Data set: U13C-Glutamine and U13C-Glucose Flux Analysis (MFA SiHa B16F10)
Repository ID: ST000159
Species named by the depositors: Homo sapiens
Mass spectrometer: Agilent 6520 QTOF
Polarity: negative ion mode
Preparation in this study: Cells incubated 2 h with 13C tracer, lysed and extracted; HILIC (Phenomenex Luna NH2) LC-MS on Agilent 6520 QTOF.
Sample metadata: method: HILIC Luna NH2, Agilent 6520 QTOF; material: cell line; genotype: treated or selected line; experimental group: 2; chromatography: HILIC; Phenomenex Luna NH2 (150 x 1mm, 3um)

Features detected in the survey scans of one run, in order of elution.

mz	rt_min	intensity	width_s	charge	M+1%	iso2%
101.025	3.75	1.6e3	54	-	-	-
508.290	3.75	1.2e3	7	-	-	-
819.540	3.75	1.1e3	6	-	-	-
377.231	3.76	1.9e3	8	-	-	-
199.078	3.76	1.4e3	20	-	-	-
92.122	3.76	1.3e3	30	-	-	-
834.660	3.78	2.3e3	32	-	-	-
691.493	3.78	2.0e3	24	1	44	-
305.007	3.78	1.6e3	10	-	-	-
817.563	3.78	1.3e3	34	-	-	-
464.324	3.78	1.2e3	8	-	-	-
466.322	3.78	1.1e3	21	-	-	-
380.249	3.80	1.9e3	16	-	-	-
143.035	3.80	1.6e3	66	-	-	-
283.091	3.80	1.5e3	12	-	-	-
740.536	3.80	1.4e3	32	-	-	-
300.200	3.80	1.3e3	19	-	-	-
265.266	3.80	1.2e3	15	-	-	-
242.079	3.80	1.2e3	30	-	-	-
366.108	3.81	2.2e3	29	-	-	-
245.096	3.81	1.7e3	15	-	-	-
481.315	3.81	1.1e3	22	-	-	-
261.252	3.83	3.3e3	21	-	-	-
368.115	3.83	2.2e3	7	-	-	-
440.311	3.83	1.8e3	24	-	-	-
500.294	3.83	1.4e3	19	-	-	-
693.494	3.83	1.1e3	9	-	-	-
214.096	3.85	3.1e3	55	-	-	-
251.201	3.85	2.4e3	20	-	-	-
263.259	3.85	2.2e3	19	-	-	-
71.015	3.85	1.5e3	53	-	-	-
170.079	3.85	1.4e3	49	-	-	-
319.169	3.85	1.2e3	14	-	-	-
254.220	3.86	3.3e3	21	-	-	-
486.283	3.86	2.1e3	23	-	-	-
352.224	3.86	1.9e3	18	-	-	-
399.216	3.86	1.1e3	21	-	-	-
226.018	3.88	1.9e3	17	-	-	-
351.126	3.88	1.3e3	15	-	-	-
226.075	3.88	1.1e3	13	-	-	-
